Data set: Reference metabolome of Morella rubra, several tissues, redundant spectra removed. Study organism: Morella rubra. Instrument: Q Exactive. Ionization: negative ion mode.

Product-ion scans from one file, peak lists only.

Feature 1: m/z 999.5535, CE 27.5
moz = [71.0126,89.0232,96.9589,101.0233,111.0804,113.0235,125.0233,169.1226,197.1176,199.1333,211.1336,263.2018,291.1966,309.2071,310.2103,397.1349,415.1456,707.3474]
y = [10,7,4,6,9,3,4,5,52,3,7,3,15,100,7,19,14,4]

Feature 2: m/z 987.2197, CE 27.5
moz = [151.0026,178.9977,214.0266,242.0212,243.0293,259.0244,270.0165,271.0246,272.0275,287.0196,288.0247,315.0147,316.0222,317.0262,505.0986,506.1015]
y = [3,3,5,5,3,7,6,35,2,22,2,5,96,7,100,10]

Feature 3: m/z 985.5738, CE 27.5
moz = [71.0125,85.0282,89.0232,101.0232,113.0233,119.0340,171.1018,183.1377,211.1331,229.1439,277.2172,291.1967,309.2068,327.2176,328.2207,397.1348,415.1458,707.3469]
y = [15,7,12,11,6,4,9,6,14,9,30,4,9,100,5,46,18,5]

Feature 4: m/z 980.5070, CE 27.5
moz = [71.0126,89.0227,96.9589,101.0233,116.9274,117.9276,125.0230,197.1182,209.1164,211.1343,291.1964,309.2073,372.4437,397.1332,439.0579,456.7582,624.3224,893.7109]
y = [28,18,100,18,46,17,20,17,20,17,32,18,15,24,17,16,17,15]

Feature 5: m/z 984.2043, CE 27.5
moz = [125.0235,151.0030,164.0108,177.0184,204.0293,230.0086,271.0247,287.0193,316.0219,317.0283,332.0166,333.0246,356.0403,373.0432,394.0777,463.0880,520.1094,521.1124]
y = [7,7,12,12,7,11,13,11,34,9,7,9,9,12,28,39,100,11]

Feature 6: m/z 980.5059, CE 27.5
moz = [71.0125,80.9639,89.0232,92.9269,94.9236,94.9794,101.0230,111.0799,113.0228,197.1175,209.1174,235.0834,291.1961,309.2077,397.1319,415.1461,689.3488,779.2263]
y = [23,11,19,15,17,12,20,17,11,39,16,15,100,88,47,17,11,11]

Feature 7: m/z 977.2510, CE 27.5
moz = [124.0154,125.0236,145.0649,173.0599,177.0184,239.0708,243.0658,257.0816,281.0819,299.0923,300.0956]
y = [2,3,4,9,4,3,8,10,15,100,8]

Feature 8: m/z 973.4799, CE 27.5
moz = [79.0176,149.0598,193.0498,211.1122,255.1024,297.1130,298.1164]
y = [18,20,31,5,18,100,8]

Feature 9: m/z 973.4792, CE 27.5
moz = [79.0176,149.0598,193.0499,211.1123,255.1024,297.1130,298.1165]
y = [20,22,32,5,18,100,11]

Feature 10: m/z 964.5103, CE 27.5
moz = [71.0126,89.0230,96.9587,101.0231,113.0233,171.1016,183.1383,211.1330,212.1371,213.1380,277.2171,278.2206,279.2249,397.1358,398.1378,399.1401,872.4924,946.5138]
y = [43,33,14,33,24,25,16,100,69,26,85,52,19,38,32,25,13,14]

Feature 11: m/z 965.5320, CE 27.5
moz = [165.1276,183.1382,184.1416,209.1176,227.1283,228.1317]
y = [22,93,4,7,100,5]

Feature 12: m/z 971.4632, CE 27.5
moz = [79.0176,149.0598,193.0498,211.1122,255.1022,297.1129,298.1164]
y = [21,21,31,5,18,100,8]

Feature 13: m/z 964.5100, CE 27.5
moz = [71.0124,87.0077,89.0233,101.0232,113.0233,121.0283,211.1334,212.1372,213.1388,277.2175,278.2198,279.2229,327.2176,379.1240,397.1333,398.1382,399.1405,415.1444]
y = [29,10,20,20,10,13,100,55,27,36,34,11,12,14,25,23,21,10]

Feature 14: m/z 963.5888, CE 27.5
moz = [71.0125,85.0282,89.0231,97.0281,101.0232,113.0232,119.0338,125.0231,171.1017,211.1333,255.2325,309.2070,327.2173,328.2208,397.1346,415.1454,653.3766,707.3506]
y = [16,13,13,5,13,6,4,5,31,6,36,8,100,8,52,15,6,7]

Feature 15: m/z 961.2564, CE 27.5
moz = [79.0176,111.0439,135.0442,151.0033,179.0340,239.1072,255.0296,255.1026,271.0248,283.0975,284.1007,299.0197,300.0273,341.0295,447.0694,531.1146,677.1509,678.1531]
y = [7,4,6,3,7,5,5,3,14,100,8,7,20,3,3,6,41,6]

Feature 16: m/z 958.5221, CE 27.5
moz = [71.0126,79.9560,80.9638,86.0680,90.9964,94.9797,96.9585,101.0233,209.1182,255.2328,310.2865,566.3942,586.7545,709.3862,710.3820]
y = [23,46,100,15,14,19,15,23,26,24,17,16,17,20,45]

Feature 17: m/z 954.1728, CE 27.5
moz = [109.0283,123.0076,125.0233,137.0234,149.0238,161.0235,164.0345,168.0058,169.0133,177.0187,208.0244,231.0656,305.0662,326.0666,344.0771,457.0786,496.0883,497.0913]
y = [7,7,66,24,5,7,15,5,100,7,23,8,6,8,25,8,44,6]

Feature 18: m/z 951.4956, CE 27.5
moz = [149.0235,150.0313,163.0394,178.0264,210.0164,254.0947,282.0898,297.1133,298.1166]
y = [5,34,2,35,5,4,17,100,8]

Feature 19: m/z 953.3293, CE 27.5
moz = [151.0027,178.9975,183.1382,227.0345,243.0296,255.0296,271.0247,272.0287,299.0196,300.0273,301.0335,316.0224,463.0886,463.2186,464.2227,489.1037,490.1072]
y = [5,2,15,3,9,21,52,4,6,100,16,5,7,27,3,98,10]

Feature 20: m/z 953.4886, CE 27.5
moz = [71.0125,89.0233,101.0230,116.9273,119.0338,125.0235,209.1178,227.1285,277.2170,297.1126,379.1238,397.1348,415.1466,589.2518,607.2629,657.3493,675.3577,953.4874]
y = [11,14,12,12,6,8,100,17,54,8,20,63,9,9,7,8,9,42]

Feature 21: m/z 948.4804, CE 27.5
moz = [71.0126,75.9821,125.0230,184.1076,191.0554,209.1173,227.1273,236.7515,277.2160,278.2196,278.2725,375.2455,397.1333,415.1393,478.2190]
y = [22,20,40,16,28,100,18,18,43,35,17,20,25,19,22]

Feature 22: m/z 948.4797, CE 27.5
moz = [70.0044,84.8676,89.0231,93.9352,101.0234,120.9189,125.0231,209.1175,277.2177,278.2188,337.2275,346.0484,397.1365,539.5212,753.4378]
y = [100,24,26,23,28,29,29,58,61,30,27,26,81,36,27]

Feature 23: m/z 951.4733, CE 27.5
moz = [79.0176,109.0284,149.0598,193.0499,211.1121,255.1025,256.1052,297.1130,298.1167]
y = [20,2,21,30,6,17,2,100,9]

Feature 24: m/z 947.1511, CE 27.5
moz = [111.0076,125.0233,137.0233,139.0026,141.0183,153.0184,161.0234,165.0185,166.9977,169.0132,177.0185,191.0343,193.0131,233.0453,257.0446,301.0349,319.0459,489.0682]
y = [12,80,8,14,8,9,9,11,8,100,16,8,8,10,8,20,16,13]

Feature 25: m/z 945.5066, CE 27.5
moz = [71.0125,83.0490,87.0075,89.0232,101.0231,113.0231,119.0341,125.0235,209.1176,210.1208,227.1286,235.0818,277.2172,278.2212,379.1251,397.1344,415.1446,885.4722]
y = [18,6,4,13,11,8,5,7,100,4,12,7,58,6,9,47,9,5]

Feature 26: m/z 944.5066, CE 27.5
moz = [71.0126,75.0072,89.0232,101.0234,109.0646,125.0229,207.1024,209.1176,211.1328,225.1126,227.1279,277.2170,278.2205,379.1211,397.1352,398.1397,415.1450,884.4752]
y = [24,11,11,16,12,11,22,70,25,18,13,100,14,11,35,12,11,26]

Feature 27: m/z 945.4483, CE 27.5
moz = [83.0125,107.0127,145.0648,151.0027,169.0649,171.0442,211.0758,255.0659,256.0693]
y = [2,6,3,11,2,7,9,100,6]

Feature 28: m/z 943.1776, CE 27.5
moz = [109.9998,139.0027,151.0026,165.9898,166.9976,178.9977,259.0242,271.0247,287.0196,315.0147,316.0222,317.0286,332.0172,333.0240,463.0881,464.0912,479.0829,480.0863]
y = [7,12,8,10,5,10,6,23,24,8,65,15,60,18,79,7,100,9]

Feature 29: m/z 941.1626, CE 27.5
moz = [107.0128,151.0028,169.0130,178.9979,298.0114,351.0137,365.0292,389.0297,393.0248,433.0203,527.0253,569.0356,570.0427,571.0513,613.0272,751.1141,759.0884,897.1684]
y = [21,67,12,60,16,21,21,14,31,12,41,100,19,13,13,19,13,15]

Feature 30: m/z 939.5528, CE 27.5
moz = [71.0126,85.0283,89.0231,101.0232,113.0232,125.0233,183.1378,211.1333,235.0818,255.2327,256.2357,379.1247,397.1345,415.1442,591.2650,609.2808,635.3695,653.3735]
y = [19,6,12,16,7,6,7,100,6,60,6,17,38,8,10,6,6,7]
